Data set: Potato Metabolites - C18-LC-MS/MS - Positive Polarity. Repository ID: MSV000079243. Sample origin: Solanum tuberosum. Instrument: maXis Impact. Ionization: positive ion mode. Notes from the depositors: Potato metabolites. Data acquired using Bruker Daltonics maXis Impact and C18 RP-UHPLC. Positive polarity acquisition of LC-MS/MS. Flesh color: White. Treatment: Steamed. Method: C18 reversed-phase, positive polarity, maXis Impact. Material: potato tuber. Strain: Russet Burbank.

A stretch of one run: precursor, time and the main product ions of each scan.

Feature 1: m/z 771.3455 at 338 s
360.154 | 100
159.090 | 72
395.171 | 59
314.151 | 48
215.082 | 38
171.091 | 29
204.111 | 27
170.062 | 24
316.163 | 18
209.093 | 17
359.168 | 17
361.160 | 16
187.085 | 16
315.154 | 16
181.098 | 15
771.347 | 15
145.076 | 15
396.179 | 14

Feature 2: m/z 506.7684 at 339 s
326.170 | 100
183.148 | 61
187.106 | 57
244.092 | 55
457.203 | 55
132.102 | 42
214.118 | 41
343.160 | 32
358.135 | 30
440.215 | 28
440.179 | 26
186.125 | 24
458.204 | 23
141.101 | 21
231.169 | 21
226.081 | 20
129.104 | 20
169.133 | 19

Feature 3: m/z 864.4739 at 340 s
864.472 | 100
862.466 | 5
177.055 | 4
861.474 | 2
860.446 | 2
129.100 | 2
359.135 | 2
147.113 | 1
554.265 | 1
660.300 | 1
241.124 | 1
136.074 | 1
302.150 | 1
861.393 | 1
861.461 | 1
120.082 | 1
201.052 | 1
520.643 | 1

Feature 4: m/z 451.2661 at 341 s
414.336 | 100
415.339 | 31
253.195 | 13
396.326 | 11
271.205 | 9
129.054 | 6
157.101 | 6
416.342 | 5
397.326 | 5
85.029 | 5
254.198 | 4
147.116 | 3
147.065 | 3
159.117 | 3
114.091 | 3
126.127 | 2
127.039 | 2
175.110 | 2

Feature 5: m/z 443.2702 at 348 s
398.342 | 100
399.345 | 29
400.347 | 6
129.053 | 5
85.029 | 3
147.065 | 2
127.037 | 1
145.052 | 1
98.096 | 1

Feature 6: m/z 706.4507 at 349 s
706.451 | 100
704.435 | 2

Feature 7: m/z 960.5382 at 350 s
852.508 | 100
853.511 | 55
706.451 | 49
399.325 | 36
381.314 | 35
271.206 | 25
560.397 | 25
413.305 | 24
854.516 | 21
707.452 | 20
417.334 | 16
561.390 | 15
867.478 | 13
255.211 | 13
400.326 | 13
382.321 | 12
868.479 | 12
575.352 | 11

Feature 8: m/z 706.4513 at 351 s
706.451 | 100
704.439 | 1
398.339 | 1
263.139 | 1

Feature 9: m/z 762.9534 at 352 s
252.133 | 100
270.144 | 65
173.128 | 56
514.321 | 52
187.144 | 46
245.186 | 43
169.098 | 42
215.138 | 26
640.862 | 22
631.856 | 21
201.123 | 21
86.097 | 20
253.136 | 20
365.218 | 18
383.228 | 18
141.102 | 18
515.324 | 17
469.207 | 16

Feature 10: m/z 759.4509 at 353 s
252.134 | 100
173.129 | 72
270.144 | 61
187.143 | 43
514.320 | 38
245.186 | 36
169.097 | 33
381.314 | 28
215.138 | 28
383.228 | 28
141.103 | 22
640.866 | 21
271.206 | 21
412.289 | 21
86.095 | 21
469.202 | 19
365.216 | 19
253.196 | 17

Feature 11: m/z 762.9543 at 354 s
173.129 | 100
252.134 | 96
270.145 | 93
187.143 | 65
245.183 | 56
514.322 | 53
201.124 | 51
86.097 | 47
169.096 | 45
84.084 | 41
141.103 | 30
215.140 | 30
632.362 | 27
622.031 | 25
640.863 | 23
337.222 | 22
381.312 | 22
631.858 | 21

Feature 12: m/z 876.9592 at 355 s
472.203 | 100
300.121 | 77
876.957 | 73
425.241 | 73
197.128 | 68
371.155 | 62
454.194 | 45
129.102 | 35
282.111 | 33
185.092 | 32
757.416 | 32
862.957 | 32
867.952 | 31
444.210 | 31
84.081 | 29
585.290 | 29
656.357 | 29
310.210 | 28

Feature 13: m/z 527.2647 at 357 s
120.081 | 100
110.072 | 45
173.128 | 40
166.087 | 35
217.133 | 28
253.093 | 20
368.120 | 14
121.084 | 12
338.182 | 12
245.128 | 10
103.054 | 7
422.702 | 7
465.715 | 6
235.106 | 6
129.102 | 6
350.106 | 6
201.123 | 6
254.096 | 6

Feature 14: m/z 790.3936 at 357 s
245.127 | 100
217.134 | 79
338.179 | 49
509.275 | 45
110.071 | 37
251.100 | 34
344.194 | 30
601.782 | 30
790.391 | 29
279.095 | 28
173.128 | 27
120.080 | 27
265.153 | 26
166.087 | 25
707.855 | 23
253.094 | 23
658.316 | 22
541.192 | 20

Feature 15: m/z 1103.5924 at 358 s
1103.588 | 100
1101.560 | 18
524.211 | 16
401.355 | 15
126.052 | 14
186.119 | 13
246.152 | 13
457.257 | 12
524.305 | 12
1079.008 | 12
425.237 | 11
245.130 | 11
790.391 | 11
1088.067 | 11
1099.990 | 11
1032.955 | 11
351.091 | 11
1099.555 | 11

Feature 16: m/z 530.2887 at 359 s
326.170 | 100
120.080 | 82
229.117 | 34
183.150 | 33
425.239 | 30
110.071 | 28
173.128 | 27
166.086 | 24
327.172 | 19
183.114 | 18
253.096 | 15
397.246 | 14
245.126 | 12
211.142 | 12
241.082 | 11
357.178 | 11
426.245 | 10
86.099 | 10

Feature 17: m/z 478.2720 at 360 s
398.341 | 100
399.344 | 27
129.054 | 14
111.044 | 10
215.054 | 6
380.332 | 5
400.347 | 4
189.077 | 4
233.063 | 4
129.099 | 4
85.029 | 4
255.043 | 3
87.007 | 3
120.079 | 3
83.052 | 3
217.131 | 2
105.017 | 2
381.334 | 2

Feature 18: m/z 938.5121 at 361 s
938.511 | 100
894.518 | 8
895.524 | 5
896.526 | 2
189.076 | 1

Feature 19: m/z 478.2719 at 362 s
398.341 | 100
399.345 | 30
215.055 | 21
217.133 | 17
129.101 | 16
120.081 | 16
129.054 | 15
218.147 | 13
219.149 | 12
245.127 | 11
359.155 | 10
85.028 | 10
233.065 | 9
400.344 | 8
380.331 | 8
111.045 | 8
242.184 | 7
247.144 | 6

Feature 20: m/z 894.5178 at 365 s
894.516 | 100
129.103 | 7
136.072 | 6
86.100 | 5
218.146 | 4
120.079 | 4
215.148 | 4
116.070 | 3
127.038 | 3
143.117 | 3
217.132 | 3
844.765 | 3
311.101 | 3
491.262 | 3
842.430 | 3
142.132 | 3
371.198 | 3
403.345 | 3

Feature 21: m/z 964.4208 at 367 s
205.097 | 100
257.127 | 83
136.075 | 81
292.128 | 63
188.071 | 62
558.232 | 56
576.246 | 56
159.092 | 43
344.159 | 34
964.427 | 33
389.178 | 32
285.123 | 31
229.133 | 30
204.086 | 29
302.152 | 27
138.054 | 24
345.163 | 21
169.074 | 21

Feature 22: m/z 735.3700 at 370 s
245.128 | 100
217.134 | 93
265.154 | 65
344.197 | 47
120.081 | 45
509.271 | 45
316.200 | 32
129.103 | 31
166.084 | 29
246.132 | 27
376.186 | 26
219.150 | 26
701.310 | 25
329.144 | 23
218.139 | 21
530.267 | 20
214.119 | 19
459.224 | 19

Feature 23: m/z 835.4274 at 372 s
245.128 | 100
217.132 | 50
509.274 | 45
344.198 | 40
265.153 | 34
120.080 | 23
173.128 | 23
282.180 | 20
510.277 | 19
246.132 | 16
201.124 | 16
345.198 | 12
166.085 | 12
529.259 | 12
218.137 | 10
329.148 | 10
230.077 | 9
510.748 | 9

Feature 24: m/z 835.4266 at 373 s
245.129 | 100
509.276 | 77
217.134 | 76
344.197 | 45
129.102 | 41
265.154 | 40
120.080 | 32
201.122 | 29
183.113 | 25
166.086 | 24
173.128 | 24
510.277 | 22
218.135 | 22
282.178 | 21
246.132 | 16
186.128 | 14
616.356 | 14
402.162 | 13

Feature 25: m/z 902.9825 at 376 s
357.178 | 100
276.135 | 98
229.117 | 86
875.962 | 77
876.464 | 77
375.188 | 69
405.174 | 55
494.260 | 54
120.080 | 53
258.109 | 47
559.290 | 46
247.129 | 45
518.265 | 42
635.325 | 42
261.158 | 41
389.216 | 40
558.802 | 40
183.113 | 39

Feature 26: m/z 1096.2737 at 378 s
821.957 | 100
822.455 | 85
822.955 | 39
584.341 | 29
229.119 | 29
375.188 | 25
120.080 | 23
185.164 | 23
522.252 | 23
129.101 | 18
357.180 | 18
405.172 | 18
389.213 | 17
763.412 | 16
258.108 | 15
698.900 | 15
326.170 | 15
276.134 | 14

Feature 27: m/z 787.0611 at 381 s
166.087 | 100
136.075 | 87
245.127 | 87
217.132 | 68
265.152 | 48
120.080 | 43
246.132 | 40
219.148 | 39
509.275 | 37
218.133 | 37
183.148 | 34
474.251 | 30
235.104 | 28
263.103 | 27
344.197 | 26
247.142 | 26
316.195 | 26
702.352 | 26

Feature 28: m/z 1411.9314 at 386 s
1411.936 | 100
116.071 | 26
245.127 | 25
187.145 | 19
217.134 | 18
1373.890 | 17
120.082 | 15
1406.251 | 15
86.101 | 14
84.081 | 12
1405.935 | 11
1406.597 | 11
1374.249 | 10
263.138 | 10
1401.750 | 10
1405.607 | 10
360.193 | 10
1406.731 | 10

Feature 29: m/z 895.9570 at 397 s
120.080 | 100
375.188 | 93
678.305 | 89
229.118 | 88
326.173 | 84
258.108 | 82
357.177 | 79
635.339 | 67
276.133 | 62
405.177 | 62
522.255 | 56
648.290 | 54
277.136 | 50
617.322 | 46
487.235 | 46
502.234 | 46
358.168 | 44
230.116 | 43

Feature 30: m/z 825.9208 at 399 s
229.118 | 100
276.135 | 78
120.080 | 71
185.165 | 63
357.176 | 60
258.106 | 49
244.093 | 47
570.287 | 42
358.138 | 39
326.168 | 39
213.159 | 38
375.186 | 35
425.240 | 32
522.254 | 29
183.112 | 29
247.128 | 28
456.244 | 27
405.175 | 25

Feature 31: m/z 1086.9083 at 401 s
229.120 | 100
120.081 | 80
375.184 | 80
994.516 | 75
895.450 | 62
570.286 | 57
276.134 | 55
357.176 | 54
522.256 | 49
244.091 | 48
258.108 | 45
635.339 | 43
405.177 | 42
247.128 | 42
756.392 | 38
326.168 | 33
995.525 | 33
213.161 | 32

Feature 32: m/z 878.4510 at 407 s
878.452 | 100
657.386 | 4
176.109 | 4
411.259 | 4
187.121 | 4
876.920 | 4
229.114 | 3
359.163 | 3
610.780 | 3
613.330 | 3
519.092 | 3
797.401 | 3
580.339 | 3
815.555 | 3
200.109 | 3
360.245 | 3
592.274 | 3
720.383 | 3

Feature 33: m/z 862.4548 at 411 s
862.454 | 100
215.136 | 4
129.099 | 3
263.138 | 3
103.055 | 3
211.137 | 2
472.207 | 2
86.098 | 2
116.071 | 2
237.119 | 2
386.158 | 2
159.092 | 2
772.750 | 2
779.103 | 2
136.070 | 2
491.126 | 2
245.130 | 2
177.100 | 2

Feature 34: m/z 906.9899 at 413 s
276.132 | 100
120.081 | 89
357.175 | 85
229.118 | 73
183.113 | 57
185.128 | 54
298.213 | 50
375.187 | 46
540.290 | 46
230.115 | 42
118.083 | 42
258.109 | 39
389.214 | 38
358.164 | 37
405.178 | 37
397.275 | 34
247.128 | 34
783.387 | 33

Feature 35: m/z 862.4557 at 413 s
862.461 | 100
157.070 | 21
217.080 | 20
136.075 | 19
830.804 | 19
120.080 | 18
195.114 | 18
857.201 | 17
144.121 | 17
236.995 | 17
183.145 | 16
528.787 | 16
324.250 | 16
627.901 | 16
851.825 | 16
176.103 | 15
311.036 | 15
101.109 | 15

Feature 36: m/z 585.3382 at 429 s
216.123 | 100
585.337 | 30
159.064 | 19
371.218 | 18
217.128 | 17
123.117 | 17
202.105 | 14
324.213 | 14
409.168 | 11
176.093 | 7
242.139 | 7
298.204 | 7
129.105 | 6
218.125 | 6
203.115 | 6
84.082 | 5
558.013 | 5
102.099 | 5

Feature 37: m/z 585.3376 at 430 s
216.122 | 100
159.064 | 38
585.342 | 27
217.126 | 22
324.211 | 14
123.116 | 13
202.110 | 12
242.138 | 12
194.124 | 11
185.125 | 11
243.138 | 9
84.043 | 9
119.047 | 8
167.083 | 8
187.113 | 8
467.142 | 8
341.358 | 8
124.121 | 7

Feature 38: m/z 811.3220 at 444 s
425.137 | 100
426.139 | 25
427.136 | 12
409.162 | 10
410.164 | 3
120.080 | 2
136.073 | 2
181.108 | 2
428.135 | 1
129.098 | 1
130.107 | 1
278.104 | 1
120.056 | 1
128.097 | 1
767.684 | 1
425.232 | 1
340.657 | 1
173.096 | 1

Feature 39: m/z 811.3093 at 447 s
425.136 | 100
426.139 | 24
409.161 | 16
427.133 | 11
428.140 | 7
129.100 | 6
410.177 | 5
110.083 | 5
120.079 | 5
202.072 | 5
183.169 | 5
293.106 | 4
494.255 | 4
116.070 | 4
541.000 | 4
117.059 | 4
324.121 | 4
781.975 | 4

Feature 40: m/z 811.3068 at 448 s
425.135 | 100
409.161 | 30
426.135 | 28
86.097 | 11
120.077 | 11
169.140 | 10
141.063 | 9
153.081 | 9
177.111 | 9
110.074 | 9
507.108 | 9
808.241 | 9
519.347 | 8
624.295 | 8
110.095 | 8
417.772 | 8
463.047 | 8
147.116 | 8

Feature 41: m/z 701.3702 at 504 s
701.372 | 100
539.317 | 14
209.093 | 12
359.257 | 12
184.066 | 11
242.191 | 10
363.168 | 10
390.196 | 10
384.225 | 10
167.129 | 10
343.131 | 10
362.880 | 10
320.957 | 9
223.115 | 9
324.121 | 9
362.210 | 9
509.210 | 9
313.062 | 9

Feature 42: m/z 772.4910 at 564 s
772.488 | 100
125.079 | 5
138.063 | 5
175.100 | 5
200.056 | 5
415.037 | 5
224.984 | 4
288.093 | 4
365.111 | 4
685.381 | 4
244.088 | 4
193.991 | 4
511.361 | 4
765.300 | 4
400.972 | 4
456.167 | 4
552.245 | 4
177.111 | 4

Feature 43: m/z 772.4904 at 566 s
772.485 | 100
573.229 | 28
455.224 | 24
84.055 | 22
571.074 | 19
192.819 | 18
523.350 | 18
720.214 | 18
203.051 | 17
208.111 | 17
485.234 | 17
324.866 | 17
673.295 | 17
517.286 | 16
297.243 | 15
365.113 | 15
184.068 | 14
193.949 | 14

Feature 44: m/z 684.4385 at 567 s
684.437 | 100
622.030 | 33
623.042 | 6
365.107 | 5
369.305 | 5
434.032 | 4
288.143 | 4
539.262 | 4
621.911 | 4
268.994 | 4
308.024 | 4
331.232 | 4
415.966 | 4
539.996 | 4
558.030 | 4
306.128 | 4
191.113 | 4
343.112 | 4

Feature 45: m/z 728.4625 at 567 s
728.466 | 100
622.013 | 18
692.655 | 17
623.029 | 16
104.073 | 14
212.143 | 14
494.886 | 13
162.075 | 13
340.268 | 13
375.198 | 12
357.074 | 12
615.930 | 12
220.134 | 11
285.960 | 11
134.026 | 11
703.081 | 10
185.038 | 10
381.277 | 10

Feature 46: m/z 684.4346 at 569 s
684.435 | 100
622.027 | 83
623.035 | 26
133.097 | 21
155.073 | 19
259.118 | 16
584.253 | 16
139.084 | 15
156.079 | 15
438.163 | 15
458.952 | 14
341.762 | 14
399.182 | 13
329.267 | 13
203.062 | 12
430.844 | 12
539.996 | 12
389.257 | 11

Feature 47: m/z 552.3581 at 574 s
552.358 | 100
335.364 | 31
549.403 | 16
86.095 | 14
205.010 | 11
216.106 | 11
164.915 | 10
171.066 | 10
155.074 | 9
473.018 | 9
260.875 | 9
169.828 | 8
246.096 | 8
319.107 | 8
287.172 | 8
293.000 | 8
371.169 | 8
291.994 | 8

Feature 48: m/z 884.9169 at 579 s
552.495 | 100
162.075 | 51
553.502 | 42
324.130 | 42
486.178 | 24
760.204 | 23
163.073 | 16
261.041 | 14
258.104 | 14
144.064 | 14
325.133 | 12
761.210 | 9
599.140 | 9
298.272 | 9
280.259 | 9
554.504 | 9
262.252 | 9
618.217 | 9

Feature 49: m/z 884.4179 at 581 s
552.498 | 100
324.125 | 43
553.503 | 43
554.504 | 31
162.076 | 27
760.182 | 24
486.184 | 23
280.264 | 22
325.134 | 21
618.222 | 18
144.066 | 16
619.220 | 16
298.305 | 15
288.108 | 14
204.083 | 14
85.030 | 13
186.078 | 13
298.275 | 13

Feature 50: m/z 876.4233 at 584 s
536.502 | 100
162.076 | 63
324.130 | 43
537.504 | 41
486.182 | 28
261.031 | 18
163.060 | 16
618.226 | 16
760.194 | 15
325.134 | 15
598.134 | 12
437.070 | 10
138.059 | 10
294.113 | 10
306.121 | 10
619.209 | 10
163.076 | 9
145.049 | 9

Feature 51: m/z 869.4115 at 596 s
552.496 | 100
324.128 | 53
486.177 | 44
553.502 | 33
162.077 | 27
554.502 | 17
97.033 | 16
325.131 | 15
487.192 | 15
115.041 | 13
288.100 | 13
761.208 | 13
760.176 | 13
618.221 | 12
227.134 | 12
228.085 | 12
280.261 | 12
174.084 | 11

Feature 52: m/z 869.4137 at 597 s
552.498 | 100
553.505 | 60
162.079 | 46
324.131 | 37
261.038 | 32
760.192 | 28
486.174 | 24
298.274 | 22
133.047 | 20
598.141 | 19
325.126 | 18
534.483 | 17
288.119 | 16
276.108 | 16
280.264 | 16
252.279 | 15
299.280 | 15
300.286 | 14

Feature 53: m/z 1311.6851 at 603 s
552.498 | 100
553.501 | 46
598.138 | 32
261.037 | 21
162.075 | 20
1149.632 | 16
1311.676 | 15
1150.624 | 15
760.191 | 10
599.138 | 10
437.064 | 6
288.111 | 6
259.080 | 5
761.196 | 4
554.517 | 4
1151.670 | 4
262.041 | 4
812.537 | 4

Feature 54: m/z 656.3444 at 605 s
162.076 | 100
552.499 | 81
261.037 | 80
553.500 | 58
298.271 | 28
280.262 | 25
144.063 | 19
534.483 | 17
127.038 | 17
598.138 | 15
109.027 | 14
98.986 | 13
85.029 | 12
262.043 | 12
554.509 | 12
535.485 | 11
262.253 | 11
263.231 | 10

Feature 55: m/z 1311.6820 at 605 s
552.497 | 100
553.503 | 43
1149.634 | 24
261.035 | 23
598.136 | 23
162.076 | 13
1150.636 | 13
1311.667 | 12
554.506 | 9
760.187 | 8
298.277 | 8
437.070 | 6
1151.645 | 5
324.131 | 5
263.037 | 3
761.189 | 3
162.116 | 3
280.259 | 3

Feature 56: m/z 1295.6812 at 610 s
536.501 | 100
537.506 | 36
261.036 | 31
598.137 | 24
1133.635 | 19
162.075 | 19
1295.683 | 13
760.186 | 12
1134.634 | 10
538.515 | 9
599.137 | 8
298.274 | 6
437.066 | 4
761.193 | 4
262.040 | 3
762.196 | 3
306.113 | 3
438.079 | 2

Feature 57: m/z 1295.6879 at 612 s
536.502 | 100
537.505 | 39
261.035 | 22
760.189 | 22
162.076 | 18
598.135 | 18
538.508 | 14
1133.631 | 14
599.145 | 9
298.276 | 9
1134.632 | 7
761.192 | 7
1295.693 | 6
91.042 | 5
537.639 | 5
1135.639 | 5
437.072 | 5
1136.653 | 5

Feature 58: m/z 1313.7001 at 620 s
554.513 | 100
555.515 | 67
598.137 | 41
162.074 | 32
1313.711 | 27
261.039 | 25
556.522 | 23
1151.648 | 21
324.124 | 20
1152.642 | 19
282.287 | 17
97.065 | 15
555.586 | 15
1153.633 | 14
552.498 | 13
760.192 | 13
1152.987 | 13
186.084 | 12

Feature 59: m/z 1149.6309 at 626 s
552.498 | 100
553.501 | 35
261.036 | 21
1149.630 | 16
598.138 | 16
162.075 | 14
554.505 | 7
298.272 | 3
280.261 | 3
163.079 | 3
599.138 | 3
534.487 | 2
163.060 | 2
535.479 | 2
555.508 | 2
97.063 | 2
191.059 | 2
262.036 | 2

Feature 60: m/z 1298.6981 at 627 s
538.517 | 100
261.035 | 33
539.520 | 30
204.086 | 30
162.075 | 23
1136.630 | 19
760.190 | 18
437.065 | 17
598.133 | 17
664.630 | 17
324.130 | 15
599.168 | 14
1298.707 | 11
665.662 | 10
456.161 | 9
1135.651 | 9
300.290 | 9
205.067 | 8
